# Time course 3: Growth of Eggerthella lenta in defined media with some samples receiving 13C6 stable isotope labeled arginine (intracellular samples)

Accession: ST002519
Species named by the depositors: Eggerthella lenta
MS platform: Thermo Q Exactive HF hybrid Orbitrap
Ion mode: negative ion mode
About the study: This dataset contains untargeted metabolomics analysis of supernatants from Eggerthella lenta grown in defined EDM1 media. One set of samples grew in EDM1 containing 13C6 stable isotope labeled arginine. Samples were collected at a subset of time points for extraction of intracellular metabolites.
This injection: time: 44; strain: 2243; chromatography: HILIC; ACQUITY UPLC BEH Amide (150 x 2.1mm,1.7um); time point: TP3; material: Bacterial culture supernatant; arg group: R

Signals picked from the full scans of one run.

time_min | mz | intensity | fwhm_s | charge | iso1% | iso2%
7.31 | 90.9337 | 3.1e4 | 20 | - | - | -
7.31 | 188.9333 | 2.8e4 | 14 | - | - | -
7.31 | 245.8491 | 2.8e4 | 10 | - | - | -
7.31 | 311.8338 | 2.6e4 | 11 | - | - | -
7.31 | 116.9433 | 2.5e4 | 10 | - | - | -
7.31 | 134.9225 | 2.4e4 | 8 | - | - | -
7.31 | 236.8173 | 2.1e4 | 8 | - | - | -
7.31 | 101.9526 | 1.8e4 | 26 | - | - | -
7.31 | 340.7963 | 1.6e4 | 9 | - | - | -
7.31 | 336.8593 | 1.5e4 | 17 | - | - | -
7.32 | 100.9352 | 1.7e5 | 5 | - | - | -
7.32 | 216.8539 | 1.6e5 | 21 | - | - | -
7.32 | 312.8366 | 1.5e5 | 8 | - | - | -
7.32 | 215.8769 | 1.1e5 | 28 | - | - | -
7.32 | 117.9251 | 1.0e5 | 19 | - | - | -
7.32 | 132.9002 | 8.5e4 | 30 | - | - | -
7.32 | 155.0100 | 7.4e4 | 4 | - | - | -
7.32 | 144.9301 | 7.3e4 | 27 | - | - | -
7.32 | 100.9297 | 6.5e4 | 13 | - | - | -
7.32 | 194.9243 | 4.8e4 | 24 | - | - | -
7.32 | 116.9337 | 3.2e4 | 5 | - | - | -
7.32 | 101.9371 | 2.7e4 | 8 | - | - | -
7.32 | 310.8422 | 2.5e4 | 8 | - | - | -
7.32 | 216.8769 | 2.3e4 | 9 | - | - | -
7.32 | 117.0218 | 2.2e4 | 7 | - | - | -
7.32 | 257.9138 | 2.1e4 | 8 | - | - | -
7.32 | 174.8873 | 2.1e4 | 11 | - | - | -
7.32 | 334.8920 | 1.9e4 | 12 | - | - | -
7.32 | 157.8628 | 1.9e4 | 10 | - | - | -
7.32 | 144.9124 | 1.8e4 | 10 | - | - | -
7.32 | 145.9560 | 1.7e4 | 29 | - | - | -
7.32 | 101.9148 | 1.7e4 | 23 | - | - | -
7.32 | 196.9101 | 1.6e4 | 30 | - | - | -
7.32 | 338.7958 | 1.5e4 | 20 | - | - | -
7.32 | 385.8334 | 1.4e4 | 7 | - | - | -
7.33 | 115.8973 | 1.9e5 | 4 | - | - | -
7.34 | 231.9984 | 1.3e4 | 3 | - | - | -
7.36 | 293.9744 | 1.4e5 | 4 | - | - | -
7.36 | 230.9665 | 9.3e4 | 3 | - | - | -
7.36 | 229.9374 | 7.2e4 | 5 | - | - | -
7.36 | 119.0350 | 5.5e4 | 61 | - | - | -
7.36 | 75.0088 | 5.4e4 | 26 | - | - | -
7.36 | 247.9691 | 5.3e4 | 3 | - | - | -
7.36 | 129.0194 | 4.6e4 | 14 | - | - | -
7.36 | 292.9667 | 4.3e4 | 5 | - | - | -
7.36 | 295.9746 | 4.0e4 | 5 | - | - | -
7.36 | 122.9756 | 3.2e4 | 24 | - | - | -
7.36 | 283.9456 | 2.9e4 | 3 | - | - | -
7.36 | 338.9721 | 2.8e4 | 3 | - | - | -
7.36 | 132.0302 | 2.0e4 | 21 | - | - | -
7.36 | 233.9362 | 2.0e4 | 5 | - | - | -
7.36 | 248.9220 | 1.9e4 | 6 | - | - | -
7.36 | 116.2730 | 1.5e4 | 3 | - | - | -
7.37 | 148.0439 | 1.1e5 | 5 | - | - | -
7.37 | 157.9314 | 6.9e4 | 9 | - | - | -
7.37 | 195.9139 | 2.4e4 | 17 | - | - | -
7.37 | 61.9794 | 2.2e4 | 17 | - | - | -
7.37 | 126.0309 | 2.1e4 | 27 | - | - | -
7.37 | 159.9392 | 1.8e4 | 25 | - | - | -
7.37 | 275.8881 | 1.8e4 | 19 | - | - | -
7.37 | 293.1762 | 1.7e4 | 15 | - | - | -
7.37 | 273.8913 | 1.7e5 | 29 | - | - | -
7.37 | 160.0616 | 8.3e4 | 3 | - | - | -
7.37 | 192.9114 | 4.4e4 | 31 | - | - | -
7.37 | 201.9577 | 1.5e4 | 10 | - | - | -
7.40 | 144.9558 | 1.2e5 | 9 | - | - | -
7.40 | 84.0092 | 1.4e4 | 7 | - | - | -
7.41 | 255.8224 | 6.7e4 | 9 | - | - | -
7.41 | 155.8657 | 5.7e4 | 9 | - | - | -
7.41 | 118.9326 | 3.6e4 | 11 | - | - | -
7.41 | 257.9139 | 1.8e4 | 11 | - | - | -
7.41 | 340.7964 | 1.7e4 | 11 | - | - | -
7.41 | 261.8512 | 1.5e4 | 11 | - | - | -
7.41 | 78.9591 | 1.3e4 | 31 | - | - | -
7.41 | 385.8339 | 1.3e4 | 10 | - | - | -
7.44 | 333.8961 | 1.3e4 | 4 | - | - | -
7.45 | 115.9445 | 1.6e5 | 6 | 1 | 13 | -
7.45 | 144.9561 | 1.1e5 | 12 | - | - | -
7.45 | 146.9274 | 9.4e4 | 30 | - | - | -
7.45 | 115.9161 | 7.1e4 | 11 | - | - | -
7.45 | 91.0203 | 3.8e4 | 8 | - | - | -
7.45 | 267.8482 | 3.7e4 | 12 | - | - | -
7.45 | 307.8564 | 2.7e4 | 6 | - | - | -
7.45 | 259.8166 | 2.1e4 | 9 | - | - | -
7.45 | 100.9403 | 1.9e4 | 17 | - | - | -
7.45 | 379.8216 | 1.7e4 | 6 | - | - | -
7.45 | 134.9245 | 1.7e4 | 7 | - | - | -
7.45 | 82.9720 | 1.7e4 | 23 | - | - | -
7.45 | 101.9532 | 1.7e4 | 7 | - | - | -
7.45 | 406.8473 | 1.5e4 | 8 | - | - | -
7.45 | 196.8532 | 1.3e4 | 4 | - | - | -
7.46 | 312.8365 | 1.3e5 | 11 | 1 | 27 | -
7.46 | 195.9059 | 1.3e5 | 31 | - | - | -
7.46 | 143.9157 | 7.1e4 | 24 | - | - | -
7.46 | 116.9520 | 6.5e4 | 9 | - | - | -
7.46 | 91.0195 | 4.3e4 | 10 | - | - | -
7.46 | 128.9286 | 3.1e4 | 28 | - | - | -
7.46 | 260.9165 | 3.0e4 | 13 | - | - | -
7.46 | 289.8858 | 2.7e4 | 11 | - | - | -
7.46 | 134.9236 | 2.1e4 | 23 | - | - | -
7.46 | 315.8338 | 1.9e4 | 11 | - | - | -
7.46 | 336.8595 | 1.7e4 | 6 | - | - | -
7.47 | 335.8914 | 1.5e5 | 13 | - | - | -
7.47 | 285.9088 | 1.3e5 | 14 | 1 | 13 | -
7.47 | 96.9697 | 8.8e4 | 32 | - | - | -
7.47 | 169.8340 | 5.2e4 | 10 | - | - | -
7.47 | 201.9063 | 5.2e4 | 14 | - | - | -
7.47 | 167.8368 | 4.9e4 | 9 | - | - | -
7.47 | 196.9031 | 4.5e4 | 25 | - | - | -
7.47 | 116.9321 | 3.5e4 | 16 | - | - | -
7.47 | 234.8201 | 3.4e4 | 9 | - | - | -
7.47 | 224.9087 | 3.2e4 | 25 | - | - | -
7.47 | 147.9274 | 2.8e4 | 6 | - | - | -
7.47 | 239.8715 | 1.7e4 | 18 | - | - | -
7.47 | 185.9114 | 1.6e4 | 10 | - | - | -
7.47 | 388.8423 | 1.3e4 | 8 | - | - | -
7.48 | 223.9088 | 1.6e5 | 32 | - | - | -
7.48 | 229.9011 | 4.3e4 | 13 | - | - | -
7.48 | 171.9107 | 3.2e4 | 21 | - | - | -
7.48 | 240.8711 | 2.9e4 | 19 | - | - | -
7.48 | 171.8315 | 2.6e4 | 10 | - | - | -
7.48 | 338.8596 | 1.7e4 | 13 | - | - | -
7.48 | 327.8597 | 1.7e4 | 11 | - | - | -
7.48 | 375.8785 | 1.6e4 | 10 | - | - | -
7.48 | 170.8334 | 1.4e4 | 11 | - | - | -
7.49 | 239.9033 | 9.5e4 | 14 | - | - | -
7.49 | 100.9376 | 6.8e4 | 9 | - | - | -
7.49 | 134.8654 | 6.1e4 | 11 | - | - | -
7.49 | 116.9961 | 3.3e4 | 6 | - | - | -
7.49 | 116.9335 | 3.0e4 | 9 | - | - | -
7.49 | 164.0354 | 1.6e4 | 35 | - | - | -
7.49 | 144.9127 | 1.4e4 | 5 | - | - | -
7.49 | 173.9307 | 1.3e4 | 9 | - | - | -
7.49 | 185.9162 | 1.3e4 | 9 | - | - | -
7.49 | 101.9373 | 1.3e4 | 18 | - | - | -
7.50 | 100.9531 | 9.4e4 | 6 | - | - | -
7.50 | 144.9302 | 5.4e4 | 8 | - | - | -
7.50 | 256.8466 | 3.1e4 | 11 | 1 | 20 | -
7.50 | 136.8630 | 3.1e4 | 11 | - | - | -
7.52 | 138.8901 | 2.0e4 | 11 | - | - | -
7.52 | 209.9191 | 1.6e4 | 9 | - | - | -
7.52 | 128.0629 | 1.5e4 | 3 | - | - | -
7.52 | 115.5701 | 1.4e4 | 16 | - | - | -
7.52 | 116.2730 | 1.4e4 | 10 | - | - | -
7.52 | 284.8416 | 1.4e4 | 22 | - | - | -
7.53 | 234.8724 | 1.8e4 | 22 | - | - | -
7.54 | 132.8679 | 8.4e4 | 12 | - | - | -
7.54 | 144.9183 | 4.3e4 | 3 | - | - | -
7.54 | 142.9818 | 3.4e4 | 22 | - | - | -
7.54 | 174.9562 | 3.3e4 | 15 | - | - | -
7.54 | 403.8789 | 2.8e4 | 13 | - | - | -
7.54 | 353.8965 | 2.5e4 | 14 | - | - | -
7.54 | 328.9044 | 2.2e4 | 13 | - | - | -
7.54 | 128.0098 | 2.0e4 | 25 | - | - | -
7.54 | 193.0701 | 2.0e4 | 26 | - | - | -
7.54 | 182.8967 | 1.7e4 | 11 | - | - | -
7.54 | 236.8707 | 1.4e4 | 11 | - | - | -
7.55 | 164.9571 | 4.5e4 | 16 | - | - | -
7.55 | 119.9470 | 2.7e4 | 12 | - | - | -
7.55 | 299.9194 | 1.9e4 | 24 | - | - | -
7.55 | 330.8997 | 1.4e4 | 8 | - | - | -
7.55 | 168.8364 | 1.3e4 | 6 | - | - | -
7.56 | 237.8714 | 2.4e4 | 31 | - | - | -
7.56 | 238.8703 | 2.0e4 | 31 | - | - | -
7.57 | 258.9161 | 7.3e4 | 14 | - | - | -
7.57 | 443.8660 | 1.3e4 | 4 | - | - | -
7.59 | 129.9758 | 1.7e5 | 5 | - | - | -
7.59 | 115.9433 | 1.3e5 | 6 | - | - | -
7.59 | 172.9580 | 1.2e5 | 4 | - | - | -
7.59 | 326.9035 | 8.2e4 | 6 | - | - | -
7.59 | 184.9160 | 6.2e4 | 22 | - | - | -
7.59 | 218.9637 | 4.7e4 | 5 | - | - | -
7.59 | 112.9993 | 4.4e4 | 28 | - | - | -
7.59 | 272.8834 | 3.1e4 | 3 | - | - | -
7.59 | 332.9223 | 2.4e4 | 4 | - | - | -
7.59 | 98.9721 | 2.3e4 | 16 | - | - | -
7.59 | 264.9347 | 2.2e4 | 9 | - | - | -
7.59 | 104.9539 | 2.0e4 | 20 | - | - | -
7.59 | 252.9036 | 1.9e4 | 7 | - | - | -
7.59 | 197.9634 | 1.7e4 | 11 | - | - | -
7.59 | 232.9447 | 1.7e4 | 12 | - | - | -
7.59 | 303.9138 | 1.5e4 | 11 | - | - | -
7.60 | 394.8910 | 7.8e4 | 5 | - | - | -
7.60 | 371.9015 | 2.3e4 | 5 | - | - | -
7.60 | 320.8913 | 2.3e4 | 4 | - | - | -
7.60 | 306.9195 | 2.0e4 | 3 | - | - | -
7.60 | 238.9319 | 2.0e4 | 24 | - | - | -
7.60 | 374.9070 | 1.8e4 | 3 | - | - | -
7.60 | 530.8664 | 1.3e4 | 3 | - | - | -
7.61 | 278.0260 | 2.8e4 | 3 | - | - | -
7.62 | 113.9890 | 1.1e5 | 4 | - | - | -
7.62 | 316.0416 | 5.0e4 | 4 | - | - | -
7.62 | 95.9762 | 3.0e4 | 32 | - | - | -
7.62 | 452.0170 | 2.0e4 | 5 | - | - | -
7.62 | 119.0235 | 1.7e4 | 10 | - | - | -
7.62 | 384.0293 | 1.6e4 | 3 | - | - | -
7.63 | 115.9442 | 1.2e5 | 3 | 1 | 11 | -
7.63 | 112.9644 | 8.8e4 | 3 | - | - | -
7.63 | 144.9570 | 5.6e4 | 3 | - | - | -
7.63 | 248.0543 | 5.1e4 | 4 | - | - | -
7.63 | 188.8878 | 2.7e4 | 10 | - | - | -
7.63 | 520.0042 | 1.8e4 | 7 | - | - | -
7.63 | 468.8976 | 1.7e4 | 4 | - | - | -
7.63 | 655.9793 | 1.6e4 | 5 | - | - | -
7.64 | 113.0085 | 1.2e5 | 4 | - | - | -
7.64 | 116.0255 | 3.7e4 | 79 | - | - | -
7.64 | 723.9679 | 1.5e4 | 3 | - | - | -
7.66 | 73.0295 | 6.2e4 | 49 | - | - | -
7.66 | 156.0304 | 1.6e4 | 44 | - | - | -
7.66 | 90.9994 | 1.5e4 | 16 | - | - | -
7.66 | 117.0144 | 1.5e4 | 6 | - | - | -
7.67 | 826.8557 | 3.3e4 | 4 | - | - | -
7.67 | 116.9959 | 3.1e4 | 11 | - | - | -
7.67 | 894.8428 | 1.7e4 | 4 | - | - | -
7.67 | 725.3763 | 1.7e4 | 4 | 2 | 126 | -
7.67 | 92.0255 | 1.5e4 | 11 | - | - | -
7.67 | 158.0460 | 1.4e4 | 28 | - | - | -
7.68 | 656.8864 | 1.9e5 | 6 | 1 | 16 | -
7.68 | 188.0565 | 1.6e5 | 10 | - | - | -
7.68 | 724.8741 | 1.4e5 | 5 | 1 | 15 | -
7.68 | 115.8974 | 1.2e5 | 4 | - | - | -
7.68 | 115.9428 | 1.2e5 | 5 | - | - | -
7.68 | 792.8615 | 1.1e5 | 4 | 1 | 15 | -
7.68 | 100.9147 | 8.7e4 | 6 | - | - | -
7.68 | 690.8804 | 7.6e4 | 4 | - | - | -
7.68 | 758.8683 | 6.9e4 | 4 | - | - | -
7.68 | 144.8907 | 6.3e4 | 6 | 1 | 17 | -
7.68 | 202.9291 | 5.8e4 | 5 | - | - | -
7.68 | 860.8488 | 5.6e4 | 4 | - | - | -
7.68 | 100.9262 | 5.4e4 | 46 | - | - | -
7.68 | 622.8928 | 3.9e4 | 4 | - | - | -
7.68 | 144.9299 | 3.4e4 | 10 | - | - | -
7.68 | 144.9310 | 3.1e4 | 5 | - | - | -
7.68 | 84.9908 | 2.0e4 | 6 | - | - | -
7.68 | 216.9972 | 1.7e4 | 5 | - | - | -
7.68 | 691.3818 | 1.5e4 | 4 | - | - | -
7.69 | 215.9970 | 1.6e5 | 4 | - | - | -
7.69 | 130.0510 | 1.6e5 | 13 | - | - | -
7.69 | 172.0073 | 8.4e4 | 4 | - | - | -
7.69 | 129.0194 | 5.3e4 | 21 | - | - | -
7.69 | 100.9376 | 4.0e4 | 9 | - | - | -
7.69 | 187.0725 | 2.4e4 | 10 | - | - | -
7.69 | 158.9391 | 1.7e4 | 6 | - | - | -
7.69 | 84.9387 | 1.3e4 | 12 | - | - | -
7.70 | 133.0507 | 2.9e4 | 22 | - | - | -
7.70 | 184.0591 | 2.8e4 | 7 | - | - | -
7.71 | 89.0245 | 1.9e5 | 42 | 1 | 5 | -
7.71 | 98.9394 | 1.8e5 | 5 | - | - | -
7.71 | 376.0580 | 8.1e4 | 3 | - | - | -
7.71 | 378.0735 | 6.1e4 | 4 | - | - | -
7.71 | 332.0680 | 5.2e4 | 5 | - | - | -
7.71 | 260.9944 | 3.7e4 | 5 | - | - | -
7.71 | 216.0991 | 3.0e4 | 10 | - | - | -
7.71 | 117.0220 | 2.2e4 | 7 | - | - | -
7.71 | 117.0557 | 2.1e4 | 16 | - | - | -
7.71 | 288.9579 | 1.8e4 | 4 | - | - | -
7.71 | 130.9365 | 1.8e4 | 25 | - | - | -
7.71 | 307.0000 | 1.5e4 | 6 | - | - | -
7.71 | 291.9592 | 1.5e4 | 9 | - | - | -
7.71 | 128.0630 | 1.4e4 | 13 | - | - | -
7.71 | 189.0599 | 1.4e4 | 9 | - | - | -
7.71 | 657.3876 | 1.3e4 | 5 | - | - | -
7.72 | 174.9263 | 1.1e5 | 35 | - | - | -
7.72 | 114.0561 | 7.7e4 | 7 | - | - | -
7.72 | 330.0523 | 6.4e4 | 3 | - | - | -
7.72 | 198.9944 | 5.9e4 | 7 | - | - | -
7.72 | 171.9319 | 5.3e4 | 37 | - | - | -
7.72 | 445.1160 | 4.1e4 | 3 | - | - | -
7.72 | 289.9571 | 3.3e4 | 6 | - | - | -
7.72 | 374.0423 | 3.1e4 | 3 | - | - | -
7.72 | 181.0719 | 3.0e4 | 5 | - | - | -
7.72 | 286.9575 | 2.6e4 | 5 | - | - | -
7.72 | 328.0367 | 2.5e4 | 3 | - | - | -
7.72 | 103.9203 | 2.0e4 | 4 | - | - | -
7.72 | 126.0309 | 1.9e4 | 15 | - | - | -
7.72 | 410.8620 | 1.9e4 | 14 | - | - | -
7.72 | 287.9562 | 1.8e4 | 6 | - | - | -
7.72 | 283.9584 | 1.5e4 | 8 | - | - | -
7.74 | 209.0668 | 2.7e4 | 5 | - | - | -
7.74 | 478.8487 | 1.5e4 | 9 | - | - | -
7.75 | 103.0402 | 1.3e4 | 11 | - | - | -
7.76 | 130.0510 | 1.7e5 | 6 | - | - | -
7.76 | 401.9260 | 1.6e4 | 11 | - | - | -
7.76 | 374.9071 | 1.5e4 | 9 | - | - | -
7.76 | 165.0226 | 1.5e4 | 28 | - | - | -
7.76 | 259.9866 | 1.4e4 | 6 | - | - | -
7.76 | 322.9143 | 1.3e4 | 18 | - | - | -
7.78 | 102.0197 | 1.5e5 | 24 | - | - | -
7.78 | 394.8910 | 1.2e5 | 12 | 1 | 8 | -
7.78 | 100.9356 | 5.5e4 | 4 | - | - | -
7.78 | 172.9580 | 3.4e4 | 12 | - | - | -
7.78 | 462.8788 | 3.1e4 | 9 | - | - | -
7.78 | 342.8735 | 2.6e4 | 13 | - | - | -
7.78 | 333.9384 | 2.6e4 | 12 | - | - | -
7.78 | 320.8912 | 2.4e4 | 17 | - | - | -
7.78 | 530.8661 | 2.1e4 | 6 | - | - | -
7.78 | 173.8839 | 1.6e4 | 13 | - | - | -
7.78 | 400.9097 | 1.6e4 | 10 | - | - | -
7.78 | 146.0823 | 1.6e4 | 8 | - | - | -
7.78 | 142.9818 | 1.6e4 | 10 | - | - | -
7.78 | 144.9149 | 1.5e4 | 7 | - | - | -
7.78 | 201.0494 | 1.5e4 | 3 | - | - | -
7.78 | 128.0717 | 1.5e4 | 32 | - | - | -
7.79 | 136.8630 | 2.5e4 | 18 | - | - | -
7.79 | 98.9069 | 1.4e4 | 27 | - | - | -
7.81 | 134.8947 | 1.1e5 | 5 | - | - | -
7.81 | 175.0361 | 2.7e4 | 2 | - | - | -
7.81 | 396.8918 | 2.1e4 | 17 | - | - | -
7.83 | 326.9036 | 8.8e4 | 26 | - | - | -
7.83 | 197.9633 | 6.1e4 | 25 | - | - | -
7.83 | 219.9920 | 4.3e4 | 4 | - | - | -
7.83 | 236.9530 | 1.8e4 | 17 | - | - | -
7.83 | 101.9809 | 1.4e4 | 24 | - | - | -
7.83 | 218.9636 | 1.3e4 | 11 | - | - | -
7.84 | 175.0183 | 1.6e5 | 4 | - | - | -
7.84 | 259.9961 | 3.4e4 | 4 | - | - | -
7.84 | 243.0060 | 2.5e4 | 4 | - | - | -
7.84 | 375.8784 | 1.3e4 | 19 | - | - | -
7.86 | 104.9539 | 1.9e4 | 26 | - | - | -
7.86 | 61.9975 | 1.8e4 | 9 | - | - | -
7.87 | 146.9981 | 1.8e4 | 10 | - | - | -
7.89 | 61.9793 | 2.0e4 | 12 | - | - | -
7.89 | 146.9334 | 1.9e4 | 11 | - | - | -
7.89 | 116.9961 | 1.6e4 | 8 | - | - | -
7.90 | 118.9242 | 9.0e4 | 27 | - | - | -
7.90 | 184.9160 | 6.4e4 | 26 | - | - | -
7.90 | 100.9148 | 6.2e4 | 4 | - | - | -
7.90 | 195.9059 | 6.1e4 | 26 | - | - | -
7.90 | 148.0438 | 3.6e4 | 14 | - | - | -
7.90 | 256.8465 | 3.2e4 | 21 | 1 | 27 | -
7.90 | 260.9164 | 3.2e4 | 22 | - | - | -
7.90 | 252.9036 | 2.9e4 | 24 | - | - | -
7.90 | 239.9032 | 2.8e4 | 21 | - | - | -
7.90 | 164.8976 | 1.8e4 | 24 | - | - | -
7.90 | 254.9268 | 1.7e4 | 19 | - | - | -
7.90 | 472.8345 | 1.7e4 | 14 | - | - | -
7.90 | 353.8965 | 1.4e4 | 20 | - | - | -
7.92 | 192.9289 | 7.6e4 | 24 | - | - | -
7.92 | 100.9516 | 5.8e4 | 4 | - | - | -
7.92 | 119.9076 | 4.5e4 | 23 | - | - | -
7.92 | 134.8652 | 4.5e4 | 27 | - | - | -
7.92 | 207.9313 | 3.0e4 | 28 | - | - | -
7.92 | 328.9041 | 2.9e4 | 24 | - | - | -
7.92 | 224.9087 | 2.2e4 | 24 | - | - | -
7.92 | 265.9507 | 1.6e4 | 14 | - | - | -
7.93 | 111.0201 | 1.4e5 | 16 | - | - | -
7.93 | 177.9032 | 1.1e5 | 26 | - | - | -
7.93 | 223.9088 | 1.1e5 | 25 | - | - | -
7.93 | 258.9160 | 8.7e4 | 25 | - | - | -
7.93 | 102.9569 | 5.1e4 | 26 | - | - | -
7.93 | 200.8590 | 3.8e4 | 18 | - | - | -
7.93 | 188.9333 | 2.8e4 | 25 | - | - | -
7.93 | 232.9446 | 1.7e4 | 12 | - | - | -
7.93 | 403.8789 | 1.6e4 | 19 | - | - | -
7.93 | 257.9953 | 1.6e4 | 17 | - | - | -
7.93 | 275.9062 | 1.5e4 | 18 | - | - | -
7.93 | 244.8489 | 1.5e4 | 14 | - | - | -
7.93 | 408.8238 | 1.4e4 | 22 | - | - | -
7.93 | 212.1299 | 1.4e4 | 12 | - | - | -
7.94 | 98.9393 | 1.7e5 | 23 | 1 | 4 | 14
7.94 | 165.8945 | 4.9e4 | 22 | - | - | -
7.94 | 212.9110 | 2.6e4 | 19 | - | - | -
7.94 | 275.8800 | 2.0e4 | 19 | - | - | -
7.94 | 174.8872 | 1.5e4 | 22 | - | - | -
7.94 | 115.9285 | 1.5e4 | 15 | - | - | -
7.94 | 330.8997 | 1.3e4 | 25 | - | - | -
7.95 | 100.9155 | 5.8e4 | 12 | - | - | -
7.95 | 199.9694 | 5.4e4 | 3 | - | - | -
7.95 | 196.9031 | 1.9e4 | 23 | - | - | -
7.95 | 225.8976 | 1.9e4 | 18 | - | - | -
7.96 | 136.8917 | 1.5e5 | 19 | - | - | -
7.96 | 115.8985 | 8.7e4 | 12 | - | - | -
7.96 | 115.0401 | 2.4e4 | 36 | - | - | -
7.96 | 229.8744 | 1.7e4 | 21 | - | - | -
7.96 | 121.9047 | 1.6e4 | 11 | - | - | -
7.96 | 411.8815 | 1.6e4 | 4 | - | - | -
7.98 | 115.9441 | 8.5e4 | 14 | - | - | -
7.98 | 201.9063 | 7.6e4 | 22 | - | - | -
7.98 | 273.8913 | 6.5e4 | 24 | - | - | -
7.98 | 312.8365 | 6.2e4 | 19 | 1 | 27 | -
7.98 | 135.8948 | 6.0e4 | 17 | - | - | -
7.98 | 100.9530 | 4.7e4 | 7 | - | - | -
7.98 | 115.9161 | 4.7e4 | 21 | - | - | -
7.98 | 335.8914 | 4.6e4 | 22 | - | - | -
7.98 | 144.9563 | 4.5e4 | 15 | - | - | -
7.98 | 144.9167 | 2.7e4 | 23 | - | - | -
7.98 | 137.8919 | 1.9e4 | 17 | - | - | -
7.98 | 215.8687 | 1.5e4 | 20 | - | - | -
7.98 | 209.9192 | 1.4e4 | 18 | - | - | -
7.98 | 123.0088 | 1.4e4 | 26 | - | - | -
7.98 | 119.9243 | 1.4e4 | 9 | - | - | -
7.99 | 163.8975 | 1.4e5 | 24 | - | - | -
7.99 | 229.9012 | 6.0e4 | 19 | - | - | -
7.99 | 144.8927 | 3.8e4 | 9 | - | - | -
7.99 | 132.9002 | 2.6e4 | 18 | - | - | -
7.99 | 132.0667 | 1.9e4 | 21 | - | - | -
7.99 | 183.9344 | 1.7e4 | 19 | - | - | -
7.99 | 238.8704 | 1.4e4 | 19 | - | - | -
8.00 | 116.9317 | 2.1e4 | 6 | - | - | -
8.00 | 144.9433 | 1.7e4 | 24 | - | - | -
